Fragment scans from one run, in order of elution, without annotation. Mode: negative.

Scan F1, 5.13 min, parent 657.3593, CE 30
m/z | Intensity
657.3056 | 63
657.3574 | 100
657.3848 | 11
657.4130 | 7

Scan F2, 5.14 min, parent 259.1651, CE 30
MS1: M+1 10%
m/z | Intensity
59.0150 | 54
126.0950 | 40
198.9932 | 100

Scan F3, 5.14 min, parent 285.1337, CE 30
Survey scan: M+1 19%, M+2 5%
m/z | Intensity
195.1488 | 100
241.1374 | 74

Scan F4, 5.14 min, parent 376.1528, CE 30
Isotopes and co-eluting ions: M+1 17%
m/z | Intensity
59.0144 | 9
279.1139 | 100
341.1279 | 66

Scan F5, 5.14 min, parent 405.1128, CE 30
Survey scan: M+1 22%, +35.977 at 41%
m/z | Intensity
111.0188 | 100
255.1453 | 30

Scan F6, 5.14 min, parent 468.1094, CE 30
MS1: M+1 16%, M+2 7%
m/z | Intensity
61.9899 | 100
242.1485 | 7

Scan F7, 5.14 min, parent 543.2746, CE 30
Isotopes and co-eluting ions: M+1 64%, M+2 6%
m/z | Intensity
455.2242 | 100
499.2568 | 41
543.2800 | 21

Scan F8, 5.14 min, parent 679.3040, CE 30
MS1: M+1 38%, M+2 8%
m/z | Intensity
649.2832 | 1
649.3056 | 1
661.3085 | 2
679.3083 | 100

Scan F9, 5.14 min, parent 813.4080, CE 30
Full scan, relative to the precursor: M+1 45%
m/z | Intensity
649.3032 | 12
679.3142 | 12
769.3820 | 100
810.8585 | 26

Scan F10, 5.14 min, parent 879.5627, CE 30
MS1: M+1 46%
m/z | Intensity
876.7545 | 1
879.5707 | 100

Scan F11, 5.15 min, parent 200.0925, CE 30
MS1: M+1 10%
m/z | Intensity
81.0462 | 100

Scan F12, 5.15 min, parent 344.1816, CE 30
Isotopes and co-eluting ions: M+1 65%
m/z | Intensity
201.0334 | 44
211.1467 | 45
265.1548 | 100
309.1412 | 81

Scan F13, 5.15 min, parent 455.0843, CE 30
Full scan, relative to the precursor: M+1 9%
m/z | Intensity
61.9911 | 22
99.0108 | 49
111.0060 | 67
112.9849 | 23
155.0000 | 35
159.0267 | 18
169.0290 | 18
187.0270 | 58
187.0396 | 29
187.0483 | 29
199.0090 | 100
227.1419 | 32
231.0291 | 48
231.0398 | 81

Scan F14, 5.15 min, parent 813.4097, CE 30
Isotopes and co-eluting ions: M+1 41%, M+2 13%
m/z | Intensity
695.3647 | 1
725.3431 | 1
725.3733 | 1
739.3675 | 1
766.9543 | 1
769.3686 | 3
769.4004 | 2
783.3812 | 2
783.4167 | 1
810.7726 | 1
813.4158 | 100

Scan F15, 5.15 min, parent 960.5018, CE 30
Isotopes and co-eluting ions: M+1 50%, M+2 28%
m/z | Intensity
813.4247 | 3
916.4520 | 2
957.4214 | 7
960.5123 | 100

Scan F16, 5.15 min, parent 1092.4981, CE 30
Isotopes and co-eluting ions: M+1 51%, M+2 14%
m/z | Intensity
1048.4901 | 1
1092.5031 | 100

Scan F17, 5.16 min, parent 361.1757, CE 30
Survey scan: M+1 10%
m/z | Intensity
59.0138 | 28
61.9902 | 29
103.0515 | 56
120.9730 | 60
154.9461 | 91
198.9582 | 26
331.1758 | 100

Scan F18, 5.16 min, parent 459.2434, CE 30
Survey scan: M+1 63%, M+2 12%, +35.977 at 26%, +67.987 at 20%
m/z | Intensity
241.1228 | 10
267.1002 | 100
429.1999 | 89

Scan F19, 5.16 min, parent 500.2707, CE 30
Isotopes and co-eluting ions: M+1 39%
m/z | Intensity
130.0859 | 8
186.1258 | 22
196.0656 | 16
207.1494 | 4
295.1288 | 100
313.1378 | 5
465.2238 | 9
465.2509 | 9
482.2595 | 53
482.2787 | 21

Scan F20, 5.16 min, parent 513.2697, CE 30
m/z | Intensity
145.0990 | 6
469.2308 | 11
469.2521 | 58
513.2690 | 100

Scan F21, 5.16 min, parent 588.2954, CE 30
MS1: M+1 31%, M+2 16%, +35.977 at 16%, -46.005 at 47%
m/z | Intensity
500.2378 | 67
500.2594 | 17
544.2616 | 26
544.2829 | 70
558.2924 | 35
588.2944 | 100

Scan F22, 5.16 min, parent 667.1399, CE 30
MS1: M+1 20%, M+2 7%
m/z | Intensity
343.0262 | 4
343.0423 | 1
667.1401 | 100

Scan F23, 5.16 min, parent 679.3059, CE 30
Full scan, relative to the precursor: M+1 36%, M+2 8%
m/z | Intensity
619.2813 | 1
649.2909 | 2
661.2832 | 1
677.1511 | 1
679.3073 | 100

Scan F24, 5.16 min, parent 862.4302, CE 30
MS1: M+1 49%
m/z | Intensity
679.2784 | 25
679.3204 | 100

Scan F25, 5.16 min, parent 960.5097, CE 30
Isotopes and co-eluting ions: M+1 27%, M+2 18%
m/z | Intensity
960.4933 | 100

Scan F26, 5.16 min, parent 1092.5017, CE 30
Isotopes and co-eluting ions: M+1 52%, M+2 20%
m/z | Intensity
1092.5005 | 100
1092.5540 | 6
1092.6080 | 5

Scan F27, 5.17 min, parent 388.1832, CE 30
m/z | Intensity
130.0667 | 36
358.1751 | 100

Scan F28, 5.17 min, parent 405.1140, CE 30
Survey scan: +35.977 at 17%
m/z | Intensity
111.0221 | 100
111.0266 | 40
317.1535 | 90

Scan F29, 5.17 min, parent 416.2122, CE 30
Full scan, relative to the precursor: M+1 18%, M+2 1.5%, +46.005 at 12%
m/z | Intensity
88.0423 | 1
116.0705 | 3
129.0994 | 7
130.0846 | 10
144.0747 | 17
145.0551 | 10
226.1528 | 7
244.1316 | 22
372.1885 | 100
386.2004 | 27

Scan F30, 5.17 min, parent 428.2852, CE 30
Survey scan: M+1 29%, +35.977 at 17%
m/z | Intensity
129.1098 | 9
145.0982 | 13
146.0811 | 3
174.0369 | 15
240.1661 | 9
398.2164 | 28
428.2873 | 100

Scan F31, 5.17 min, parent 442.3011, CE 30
m/z | Intensity
114.0560 | 14
130.0683 | 11
145.1021 | 21
186.1279 | 13
227.1389 | 14
382.1305 | 19
398.1996 | 25
398.2206 | 19
398.3144 | 13
412.2229 | 19
442.2966 | 100

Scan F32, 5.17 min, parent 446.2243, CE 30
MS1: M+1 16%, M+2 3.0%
m/z | Intensity
127.0547 | 4
131.0440 | 8
144.0731 | 13
223.1080 | 37
315.1599 | 44
354.2077 | 7
358.1673 | 20
359.1890 | 27
372.1904 | 100
402.1974 | 72
402.2153 | 14
416.1970 | 22
416.2156 | 15
446.2221 | 34

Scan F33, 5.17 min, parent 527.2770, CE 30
m/z | Intensity
483.2545 | 85
527.2780 | 100

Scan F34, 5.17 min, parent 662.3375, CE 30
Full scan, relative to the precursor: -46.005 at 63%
m/z | Intensity
632.3213 | 33
644.3352 | 33
662.3355 | 100

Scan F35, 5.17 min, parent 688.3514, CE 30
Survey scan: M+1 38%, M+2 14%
m/z | Intensity
600.3159 | 9
628.3587 | 4
628.3752 | 5
644.3067 | 2
644.3294 | 18
686.1258 | 2
688.3552 | 100

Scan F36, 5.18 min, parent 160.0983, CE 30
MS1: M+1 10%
m/z | Intensity
59.0180 | 100
60.0174 | 81

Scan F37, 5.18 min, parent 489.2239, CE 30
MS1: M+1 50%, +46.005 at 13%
m/z | Intensity
145.0620 | 9
415.1917 | 46
445.2277 | 95
471.2030 | 49
471.2272 | 49
489.2297 | 100

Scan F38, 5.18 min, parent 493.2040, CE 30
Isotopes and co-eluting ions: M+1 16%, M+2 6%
m/z | Intensity
128.0382 | 5
143.0400 | 5
144.0766 | 8
184.0756 | 3
201.1009 | 6
275.1017 | 7
305.1624 | 4
373.0370 | 4
463.2030 | 78
475.2026 | 19
493.2012 | 100

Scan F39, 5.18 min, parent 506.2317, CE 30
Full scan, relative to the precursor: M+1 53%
m/z | Intensity
354.2150 | 68
415.2131 | 11
432.1999 | 42
462.1782 | 17
462.2250 | 43
488.2501 | 54
491.2096 | 12
506.2300 | 100

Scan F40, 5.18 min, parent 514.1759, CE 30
m/z | Intensity
201.1251 | 20
254.1251 | 23
272.1367 | 100
329.1777 | 91
383.1629 | 23
386.1983 | 51
479.2515 | 81

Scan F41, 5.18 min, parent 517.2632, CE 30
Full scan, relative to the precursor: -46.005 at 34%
m/z | Intensity
201.0531 | 10
429.2067 | 32
443.2333 | 27
473.2301 | 40
473.2528 | 20
487.2731 | 41
514.2764 | 12
517.2586 | 100

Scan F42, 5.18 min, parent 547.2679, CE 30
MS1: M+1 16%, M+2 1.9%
m/z | Intensity
415.2017 | 15
459.2294 | 22
503.2504 | 100
547.2711 | 93

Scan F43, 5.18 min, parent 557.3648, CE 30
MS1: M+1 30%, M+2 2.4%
m/z | Intensity
145.0949 | 2
172.1051 | 2
354.1737 | 4
513.2641 | 5
513.2999 | 3
513.3409 | 100
557.3664 | 19

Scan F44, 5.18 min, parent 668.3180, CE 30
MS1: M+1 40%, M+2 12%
m/z | Intensity
650.3436 | 1
668.3225 | 100

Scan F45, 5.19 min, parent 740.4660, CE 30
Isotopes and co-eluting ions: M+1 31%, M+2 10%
m/z | Intensity
722.3674 | 6
740.4675 | 100

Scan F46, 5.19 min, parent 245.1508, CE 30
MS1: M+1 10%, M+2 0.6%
m/z | Intensity
59.0128 | 60
74.0248 | 100

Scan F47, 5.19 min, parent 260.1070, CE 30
m/z | Intensity
58.0268 | 41
87.0557 | 34
97.0433 | 36
114.0021 | 53
145.0960 | 65
155.0855 | 56
157.0833 | 34
218.0919 | 100

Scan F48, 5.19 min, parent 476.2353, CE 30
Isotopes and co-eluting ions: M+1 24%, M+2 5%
m/z | Intensity
144.0790 | 7
258.1476 | 6
328.2013 | 6
345.1693 | 6
372.1901 | 100
375.1865 | 11
384.1883 | 27
402.1975 | 88
414.1984 | 6
416.2104 | 6
428.2182 | 6
432.2047 | 39
446.2220 | 21
476.2341 | 33

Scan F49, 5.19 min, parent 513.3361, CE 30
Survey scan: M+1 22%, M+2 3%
m/z | Intensity
145.0944 | 3
200.1369 | 2
202.1185 | 1
242.1833 | 3
367.2339 | 1
469.2396 | 5
469.2575 | 1
469.3460 | 2
483.2428 | 1
513.3403 | 100

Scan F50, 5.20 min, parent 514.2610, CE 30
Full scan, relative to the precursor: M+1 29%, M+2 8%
m/z | Intensity
201.1200 | 1
254.1253 | 1
272.1349 | 3
329.1562 | 1
383.1715 | 1
386.1971 | 1
457.2378 | 1
470.2128 | 1
470.2729 | 2
479.2365 | 2
496.2735 | 1
514.2631 | 100

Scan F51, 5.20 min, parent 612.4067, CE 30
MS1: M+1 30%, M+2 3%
m/z | Intensity
299.2047 | 1
427.2719 | 2
428.2879 | 2
612.4080 | 100

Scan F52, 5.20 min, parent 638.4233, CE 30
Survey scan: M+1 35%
m/z | Intensity
242.1548 | 2
638.4207 | 100

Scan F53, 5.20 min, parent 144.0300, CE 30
m/z | Intensity
82.0286 | 100

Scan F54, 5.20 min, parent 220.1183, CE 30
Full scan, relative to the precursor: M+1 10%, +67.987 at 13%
m/z | Intensity
58.8352 | 1
59.0145 | 100

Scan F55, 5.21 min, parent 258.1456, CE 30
m/z | Intensity
60.9883 | 100

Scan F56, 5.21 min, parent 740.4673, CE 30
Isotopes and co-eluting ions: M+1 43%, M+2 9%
m/z | Intensity
740.3632 | 1
740.3961 | 8
740.4703 | 100
740.5202 | 2

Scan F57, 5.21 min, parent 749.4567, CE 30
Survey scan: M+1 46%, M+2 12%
m/z | Intensity
749.3609 | 2
749.4632 | 100

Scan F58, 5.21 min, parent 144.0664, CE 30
m/z | Intensity
41.9984 | 36
144.0665 | 100

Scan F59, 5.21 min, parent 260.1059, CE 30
m/z | Intensity
89.0162 | 42
113.9974 | 71
140.0574 | 39
145.0969 | 100
157.0806 | 28
260.1094 | 54

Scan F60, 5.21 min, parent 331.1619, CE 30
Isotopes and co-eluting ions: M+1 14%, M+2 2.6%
m/z | Intensity
73.0393 | 30
88.0408 | 16
127.0541 | 65
137.0774 | 67
145.0586 | 14
301.1554 | 100

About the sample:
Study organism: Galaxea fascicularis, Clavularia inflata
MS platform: ABI Sciex 6600 TripleTOF
Preparation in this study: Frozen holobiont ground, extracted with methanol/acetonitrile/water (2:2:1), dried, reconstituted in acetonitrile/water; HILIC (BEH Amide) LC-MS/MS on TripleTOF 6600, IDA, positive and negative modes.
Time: 72 h
Method: HILIC, negative mode
Treatment: control (27 °C)
Material: whole coral holobiont
This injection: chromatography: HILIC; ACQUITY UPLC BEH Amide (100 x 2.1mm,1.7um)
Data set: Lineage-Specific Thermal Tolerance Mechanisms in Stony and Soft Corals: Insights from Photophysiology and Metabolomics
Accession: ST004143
